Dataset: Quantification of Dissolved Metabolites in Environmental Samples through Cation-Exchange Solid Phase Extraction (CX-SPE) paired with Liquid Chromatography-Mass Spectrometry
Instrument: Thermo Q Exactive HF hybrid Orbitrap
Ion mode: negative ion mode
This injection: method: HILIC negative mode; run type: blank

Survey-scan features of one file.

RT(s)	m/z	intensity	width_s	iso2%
836	61.027	7.5e4	22	-
836	115.014	4.3e4	27	-
837	203.057	4.3e4	21	-
837	188.094	4.3e4	57	-
838	90.009	2.5e5	13	-
838	61.115	1.4e5	18	-
838	116.024	1.3e5	43	-
838	182.047	4.7e4	54	-
838	212.877	4.5e4	62	-
838	172.051	4.4e4	24	-
839	132.019	4.0e4	65	-
839	153.030	3.9e4	4	-
840	212.019	7.5e4	12	-
840	224.094	4.2e4	59	-
841	241.085	5.6e4	8	-
841	158.016	4.3e4	58	-
841	211.912	3.9e4	6	-
841	215.094	3.8e4	28	-
841	232.084	3.7e4	5	-
841	428.851	3.6e4	8	-
842	114.935	1.0e5	18	-
842	166.062	9.0e4	45	-
842	169.051	5.3e4	19	-
842	506.833	4.5e4	20	-
843	141.000	1.5e5	39	-
843	347.886	3.9e4	13	-
844	217.073	5.1e4	26	-
844	286.891	4.1e4	30	-
844	132.039	3.8e4	29	-
844	108.044	3.6e4	11	-
845	288.910	4.0e4	14	-
846	212.133	7.1e4	46	-
846	370.864	3.9e4	19	-
849	61.001	1.7e5	9	-
850	111.019	1.3e5	14	-
850	226.074	4.3e4	24	-
850	137.054	3.7e4	23	-
850	147.056	3.7e4	23	-
851	212.016	7.1e4	27	-
852	61.115	9.3e4	11	-
852	320.896	4.0e4	74	-
853	262.961	1.8e5	13	-
853	100.986	7.3e4	17	-
853	168.077	4.1e4	26	-
853	285.964	3.9e4	13	-
854	222.968	2.7e5	14	-
854	100.490	1.5e5	5	-
854	368.926	7.6e4	12	-
854	227.087	4.8e4	29	-
854	115.014	3.9e4	30	-
854	241.085	3.6e4	10	-
855	328.933	1.3e5	15	-
855	171.983	8.4e4	16	-
855	374.952	4.8e4	12	-
856	79.956	1.3e5	20	-
856	434.898	7.4e4	11	-
856	95.013	6.1e4	11	-
856	257.939	4.2e4	21	-
857	233.924	3.9e4	22	-
858	149.035	3.8e4	7	-
859	212.019	6.9e4	13	-
859	242.105	5.4e4	22	-
859	246.898	4.0e4	22	-
859	172.070	3.9e4	34	-
861	149.008	1.6e5	58	-
861	61.027	6.3e4	26	-
862	112.003	3.6e4	13	-
864	66.009	2.8e5	19	-
864	94.004	8.7e4	16	-
864	97.003	3.9e4	7	-
864	240.089	3.7e4	23	-
865	61.027	6.0e4	23	-
866	148.062	4.6e4	45	-
866	125.071	4.3e4	97	-
866	126.030	4.2e4	22	-
867	232.084	4.8e4	25	-
867	108.044	4.1e4	15	-
868	216.981	4.5e4	13	-
870	204.497	1.2e5	16	-
870	61.115	1.2e5	18	-
870	256.927	5.5e4	21	-
870	168.077	4.0e4	12	-
870	174.962	3.9e4	10	-
870	180.041	3.7e4	12	-
871	141.000	1.4e5	19	-
872	107.986	4.3e4	13	-
874	211.277	5.1e4	16	-
874	336.328	4.1e4	34	-
875	210.972	2.0e5	20	-
875	150.962	6.7e4	15	-
875	216.934	5.9e4	10	-
875	436.836	4.6e4	13	-
876	89.013	1.4e5	16	-
876	125.899	7.0e4	18	-
876	110.969	6.5e4	20	-
876	131.043	5.9e4	8	-
876	242.105	5.4e4	4	-
876	209.976	5.2e4	13	-
876	255.100	4.6e4	14	-
876	197.083	4.4e4	21	-
876	158.055	4.3e4	13	-
876	215.094	3.9e4	20	-
876	157.086	3.9e4	31	-
876	235.121	3.6e4	7	-
877	287.954	6.8e4	8	-
878	264.899	1.5e5	17	-
878	330.871	8.5e4	17	-
878	212.132	8.1e4	56	-
878	61.002	8.4e4	10	-
878	289.950	4.7e4	9	-
880	370.864	5.9e4	17	-
880	366.927	3.9e4	12	-
881	212.017	6.5e4	32	-
881	176.046	4.9e4	6	-
882	133.040	1.2e5	19	-
882	158.035	5.7e4	68	-
883	114.935	8.3e4	13	-
883	280.873	3.7e4	15	-
884	262.954	9.9e4	15	-
884	340.931	4.0e4	9	-
884	348.917	3.7e4	21	-
886	270.939	1.5e5	20	-
886	168.077	5.7e4	17	-
886	366.838	5.2e4	14	-
887	61.017	1.6e5	8	-
887	478.791	1.1e5	14	-
887	191.019	1.1e5	20	-
887	120.937	7.9e4	19	-
887	500.772	7.4e4	16	-
887	598.740	6.9e4	8	-
887	242.105	4.1e4	10	-
887	182.047	3.9e4	13	-
887	233.155	3.8e4	6	-
888	243.088	7.3e4	16	-
888	528.951	5.8e4	7	-
888	117.045	4.8e4	31	-
888	269.943	4.1e4	12	-
889	218.905	1.4e5	10	-
889	61.115	1.4e5	9	-
889	308.049	1.0e5	14	-
889	61.036	6.4e4	13	-
889	218.944	5.3e4	14	-
889	195.927	3.9e4	6	-
890	97.958	2.9e5	13	-
890	174.937	2.2e5	6	-
890	196.923	1.9e5	8	-
890	358.841	1.4e5	18	-
890	95.951	1.0e5	18	-
890	254.912	8.3e4	13	-
890	492.880	8.1e4	7	-
890	576.759	7.5e4	15	-
890	125.899	6.6e4	14	-
890	210.992	5.4e4	8	-
890	314.877	5.2e4	15	-
890	338.855	4.4e4	8	-
890	272.922	3.7e4	6	-
890	452.877	3.7e4	8	-
890	61.010	3.6e4	26	-
891	336.859	3.0e5	15	-
891	456.809	1.4e5	13	-
891	134.915	9.6e4	14	-
891	380.823	9.4e4	19	-
891	114.994	7.2e4	14	-
891	227.085	6.7e4	19	-
891	612.829	6.4e4	9	-
891	648.901	6.1e4	4	-
891	409.001	6.0e4	13	-
891	79.029	5.8e4	10	-
891	143.070	4.4e4	61	-
891	158.055	4.2e4	23	-
891	232.883	3.7e4	9	-
892	66.009	2.4e5	6	-
892	125.035	1.6e5	20	-
892	253.915	8.7e4	13	-
892	61.027	7.5e4	34	-
892	184.991	5.2e4	14	-
892	141.066	4.5e4	14	-
892	207.088	3.7e4	12	-
893	271.925	3.9e4	13	-
894	141.000	1.4e5	12	-
894	522.755	4.1e4	17	-
894	94.040	3.8e4	57	-
895	203.056	8.3e4	15	-
895	230.997	8.2e4	13	-
895	125.899	6.9e4	8	-
896	216.981	2.7e5	14	-
896	238.891	2.6e5	20	-
896	300.866	1.0e5	35	-
896	114.935	8.9e4	14	-
896	180.942	4.9e4	18	-
897	260.874	2.2e5	30	-
897	214.081	2.0e5	7	-
897	348.903	7.6e4	14	-
897	402.805	7.6e4	13	-
897	330.893	5.5e4	14	-
897	620.722	4.1e4	12	-
897	174.908	3.7e4	36	-
897	124.040	3.7e4	13	-
898	141.000	1.3e5	5	-
899	148.062	4.9e4	14	-
899	138.984	4.4e4	33	-
899	171.102	4.0e4	43	-
900	239.140	4.3e4	91	-
901	61.002	1.4e5	9	-
901	366.838	6.8e4	17	-
903	436.835	5.5e4	79	-
905	134.864	5.9e4	16	-
905	84.990	3.7e4	17	-
906	114.935	9.5e4	10	-
906	82.960	4.3e4	24	-
906	170.027	4.1e4	18	-
906	211.912	3.6e4	26	-
907	240.881	4.3e4	30	-
908	138.066	2.5e5	21	-
908	97.040	1.7e5	60	-
908	134.071	1.2e5	14	-
908	139.050	1.0e5	46	-
908	151.062	8.6e4	12	-
908	117.020	8.4e4	14	-
908	146.054	7.5e4	7	-
908	149.054	5.7e4	27	-
908	241.085	5.2e4	9	-
908	147.056	5.0e4	10	-
908	217.073	4.9e4	62	-
908	131.043	4.8e4	19	-
908	93.019	4.6e4	12	-
908	172.051	4.5e4	22	-
908	219.088	4.4e4	17	-
908	151.070	4.1e4	14	-
908	115.014	4.0e4	56	-
908	108.044	3.8e4	24	-
908	68.024	3.8e4	15	-
909	61.115	1.4e5	20	-
909	210.079	1.3e5	20	-
909	183.067	1.1e5	11	-
909	200.057	8.6e4	11	-
909	370.864	8.0e4	16	-
909	212.018	7.0e4	11	-
909	229.084	5.7e4	25	-
909	251.105	4.8e4	13	-
909	218.105	4.7e4	16	-
909	170.047	4.1e4	8	-
909	240.089	4.0e4	49	-
909	406.831	3.8e4	15	-
909	253.085	3.6e4	5	-
909	224.906	2.5e5	66	-
909	264.899	1.7e5	46	-
909	173.957	1.4e5	82	-
911	208.934	1.2e5	59	-
912	124.001	3.8e4	30	-
912	138.940	3.7e4	24	-
914	65.997	2.3e5	13	-
914	93.008	2.2e5	16	-
914	188.057	9.2e4	5	-
914	155.036	7.6e4	8	-
914	132.039	5.5e4	21	-
914	286.913	4.5e4	38	-
914	160.070	4.3e4	13	-
914	137.054	4.0e4	7	-
914	215.068	3.8e4	27	-
914	223.074	3.8e4	27	-
914	244.084	3.8e4	11	-
915	108.019	2.8e5	15	-
915	121.040	1.9e5	86	-
915	162.078	8.0e4	13	-
915	76.987	7.3e4	21	-
915	182.057	4.8e4	11	-
915	152.082	4.6e4	11	-
915	190.062	4.5e4	19	-
915	123.030	4.4e4	36	-
915	201.089	4.3e4	10	-
915	226.074	4.2e4	18	-
915	139.062	4.1e4	36	-
915	93.028	4.1e4	12	-
916	114.935	8.8e4	10	-
916	61.027	6.3e4	11	-
917	61.116	1.5e5	4	-
918	115.075	1.6e5	645	-
918	232.925	1.3e5	50	-
920	185.083	1.3e5	13	-
920	215.094	5.2e4	39	-
920	94.040	5.0e4	29	-
920	227.105	4.4e4	22	-
920	137.054	4.3e4	14	-
920	181.073	4.0e4	11	-
921	155.946	6.8e4	49	-
921	178.933	4.2e4	73	-
921	230.068	3.8e4	10	-
921	125.071	3.6e4	61	-
923	227.086	5.4e4	18	-
924	123.901	1.4e5	288	-
924	61.027	5.6e4	15	-
924	93.045	3.7e4	34	-
924	360.889	3.6e4	22	-
925	137.940	2.1e5	93	-
925	330.871	1.1e5	36	-
925	210.932	5.8e4	24	-
925	350.870	4.2e4	60	-
927	141.000	1.7e5	119	-
927	174.954	9.1e4	80	-
927	235.122	3.6e4	7	-
928	133.040	1.5e5	24	-
928	120.019	1.0e5	5	-
928	158.046	1.0e5	5	-
928	114.935	9.1e4	11	-
928	119.061	8.3e4	21	-
928	135.030	7.7e4	5	-
928	205.073	7.4e4	6	-
928	204.089	7.3e4	4	-
928	185.046	5.9e4	14	-
928	109.941	5.9e4	53	-
928	224.094	5.6e4	6	-
928	158.016	5.5e4	19	-
928	227.082	5.3e4	14	-
928	119.043	4.7e4	11	-
928	137.071	4.6e4	20	-
928	121.059	4.4e4	38	-
928	158.055	4.2e4	12	-
928	244.084	4.2e4	9	-
928	187.098	4.1e4	56	-
928	197.083	3.8e4	84	-
929	182.047	5.1e4	17	-
929	146.965	4.9e4	34	-
929	257.116	4.8e4	20	-
929	153.030	4.5e4	9	-
929	148.070	4.0e4	9	-
929	108.044	3.8e4	9	-
931	125.899	7.3e4	26	-
932	61.027	7.9e4	16	-
933	189.040	1.0e5	13	-
934	96.987	3.7e4	72	-
935	339.905	5.0e4	21	-
936	122.054	3.7e4	16	-
938	144.020	4.1e4	21	-
938	182.057	3.9e4	4	-
940	114.935	8.2e4	8	-
941	139.937	4.1e4	50	-
942	61.036	5.4e4	18	-
943	246.100	4.4e4	14	-
944	61.115	1.4e5	6	-
944	61.017	9.2e4	16	-
944	158.892	6.2e4	18	-
944	211.277	5.6e4	74	-
945	61.006	3.7e4	19	-
946	175.024	1.5e5	11	-
946	129.030	9.0e4	66	-
946	114.935	7.2e4	6	-
946	61.027	6.0e4	16	-
946	316.848	4.2e4	5	-
947	159.893	1.1e5	14	-
947	156.894	1.1e5	16	-
947	161.893	6.0e4	21	-
947	236.870	5.8e4	13	-
947	318.848	4.4e4	22	-
948	122.035	2.4e5	4	-
948	160.892	1.2e5	14	-
948	234.872	1.1e5	12	-
948	181.051	3.8e4	22	-
948	252.101	3.7e4	11	-
949	162.893	1.8e5	14	-
949	240.871	1.6e5	15	-
949	237.871	1.1e5	12	-
949	238.870	1.1e5	15	-
949	164.895	6.6e4	18	-
949	242.873	5.7e4	16	-
949	339.200	4.3e4	88	-
950	239.872	5.5e4	19	-
956	97.003	4.2e4	14	-
958	212.017	7.0e4	86	-
960	214.080	2.3e5	36	-
961	138.940	3.9e4	49	-
964	61.115	1.0e5	11	-
965	182.047	3.9e4	9	-
967	116.982	4.3e4	28	-
968	89.013	1.6e5	9	-
968	158.035	7.4e4	18	-
968	131.043	4.6e4	131	-
969	195.906	1.9e5	27	-
971	61.027	8.1e4	32	-
971	143.915	6.3e4	28	-
971	196.903	5.8e4	23	-
971	227.080	5.2e4	54	-
972	161.009	7.8e4	18	-
972	215.094	4.2e4	63	-
972	96.019	3.6e4	16	-
973	118.926	9.8e4	13	-
974	117.928	2.9e5	23	-
974	134.894	2.8e5	24	-
974	272.884	1.7e5	25	-
974	108.056	1.5e5	22	-
974	104.024	1.5e5	4	-
974	94.004	1.4e5	9	-
974	210.079	1.3e5	6	-
974	113.035	1.3e5	29	-
974	147.030	1.0e5	7	-
974	84.019	1.0e5	12	-
974	135.030	9.6e4	9	-
974	178.062	9.4e4	28	-
974	137.046	9.1e4	11	-
974	151.062	8.8e4	18	-
